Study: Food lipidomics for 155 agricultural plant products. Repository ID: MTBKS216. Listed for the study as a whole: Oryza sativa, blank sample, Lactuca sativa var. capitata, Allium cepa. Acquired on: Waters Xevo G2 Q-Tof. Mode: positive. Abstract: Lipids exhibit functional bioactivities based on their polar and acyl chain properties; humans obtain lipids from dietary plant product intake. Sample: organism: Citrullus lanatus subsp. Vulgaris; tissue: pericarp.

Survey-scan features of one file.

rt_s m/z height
172 445.397 4.6e2
172 211.169 4.2e2
173 567.414 7.2e2
173 244.195 6.1e2
173 349.269 9.5e2
173 188.963 6.2e2
173 444.377 4.5e2
173 824.576 6.7e2
173 423.791 6.3e2
174 391.282 8.6e2
174 603.439 8.4e2
174 678.467 6.1e2
174 810.551 5.7e2
174 363.271 3.5e2
174 730.463 4.3e2
174 756.522 4.2e2
174 221.155 3.4e2
174 412.772 1.0e3
174 420.767 7.3e2
174 823.587 5.8e2
174 433.296 4.3e2
174 181.124 3.4e2
175 822.557 1.3e3
175 566.380 1.0e3
175 190.958 9.4e2
175 432.789 9.0e2
175 820.568 6.2e2
175 279.162 4.8e2
175 219.175 4.1e2
175 843.595 3.4e2
175 820.549 1.0e3
175 432.795 8.0e2
175 599.398 6.5e2
175 350.273 5.0e2
175 207.155 3.5e2
175 271.270 5.0e2
175 328.322 4.1e2
176 598.409 7.8e2
176 190.961 6.9e2
176 852.552 3.2e2
176 184.076 5.6e2
176 585.437 5.5e2
176 410.781 4.1e2
176 904.692 3.3e2
176 441.370 8.3e2
176 301.219 4.2e2
176 114.089 3.2e2
177 188.958 1.1e3
177 731.474 6.7e2
177 567.418 9.1e2
177 830.518 7.4e2
177 813.556 5.7e2
177 804.516 3.2e2
177 169.135 8.3e2
177 128.111 4.3e2
177 852.586 3.6e2
177 778.518 5.2e2
177 428.367 5.1e2
177 411.284 4.2e2
177 410.775 4.1e2
177 461.367 3.6e2
177 183.147 3.4e2
177 153.092 3.2e2
178 830.506 1.0e3
178 777.524 9.4e2
178 811.495 8.0e2
178 796.565 7.6e2
178 822.569 7.2e2
178 389.268 5.8e2
178 807.548 1.2e3
178 207.160 5.6e2
178 866.591 5.6e2
178 409.345 4.2e2
178 861.669 3.2e2
178 188.962 1.2e3
178 812.530 1.1e3
178 311.309 3.4e2
178 363.271 3.3e2
178 586.428 1.0e3
178 382.295 6.4e2
178 830.542 5.4e2
178 867.610 3.2e2
179 774.519 9.6e2
179 363.260 5.6e2
179 804.538 5.1e2
179 845.486 4.4e2
179 129.105 3.2e2
179 812.510 1.2e3
179 167.039 9.9e2
179 171.149 9.3e2
179 849.562 7.6e2
179 797.543 5.7e2
179 412.366 4.6e2
179 799.567 3.1e2
179 809.562 1.1e3
179 147.932 1.1e3
179 199.170 5.2e2
179 604.444 3.9e2
180 379.266 1.2e3
180 790.532 6.1e2
180 627.465 4.5e2
180 183.151 3.5e2
180 806.551 1.3e3
180 393.355 1.1e3
180 798.567 7.9e2
180 149.021 7.6e2
180 789.516 7.0e2
180 411.365 4.5e2
180 811.492 6.3e2
180 394.353 5.9e2
180 603.428 5.7e2
180 190.959 9.7e2
180 596.408 6.8e2
180 445.369 6.4e2
180 417.293 5.2e2
180 446.379 4.2e2
181 794.523 4.4e2
181 817.642 3.5e2
181 151.123 3.5e2
181 139.122 3.2e2
181 604.453 5.1e2
181 678.459 3.8e2
181 188.958 8.9e2
181 411.356 6.1e2
181 822.568 5.2e2
181 328.324 4.5e2
181 772.612 4.5e2
182 603.438 1.2e3
182 427.362 9.3e2
182 433.806 6.2e2
182 797.557 4.2e2
182 170.128 1.2e3
184 434.295 7.1e2
184 171.153 5.3e2
184 812.581 4.5e2
184 680.478 7.2e2
184 442.287 4.0e2
184 771.540 3.8e2
184 432.787 3.8e2
184 599.411 3.5e2
185 413.790 1.2e3
185 147.933 6.0e2
185 421.777 5.9e2
185 810.576 3.6e2
185 566.399 3.4e2
186 351.268 7.9e2
186 184.072 6.4e2
186 422.290 4.4e2
186 155.118 3.4e2
187 452.370 5.5e2
187 442.301 3.4e2
191 849.592 1.0e3
191 424.789 8.3e2
191 464.371 7.5e2
191 569.406 5.1e2
191 480.371 4.6e2
193 423.801 1.1e3
193 828.571 9.7e2
193 372.326 7.6e2
193 424.795 6.8e2
193 849.576 5.2e2
193 301.217 4.7e2
193 755.509 4.4e2
193 142.124 3.8e2
193 181.124 1.1e3
193 818.567 9.1e2
193 755.532 4.9e2
193 824.543 4.1e2
193 814.546 3.7e2
194 806.525 7.1e2
194 442.810 6.0e2
194 830.606 3.6e2
194 842.581 3.5e2
195 852.613 6.8e2
195 809.573 4.8e2
195 662.536 4.3e2
195 661.529 3.8e2
195 419.313 3.8e2
195 441.813 3.6e2
195 410.292 3.6e2
196 273.220 1.3e3
196 312.327 9.9e2
196 413.376 9.4e2
196 322.270 6.1e2
197 1166.875 1.3e3
197 577.436 8.6e2
197 810.551 5.9e2
197 620.491 3.8e2
197 634.505 3.5e2
198 128.108 6.2e2
198 606.478 6.2e2
198 199.170 7.1e2
198 569.429 5.5e2
198 811.550 5.5e2
198 139.126 3.6e2
198 667.431 3.4e2
199 170.131 9.5e2
199 171.149 7.4e2
199 613.385 6.0e2
199 832.511 5.3e2
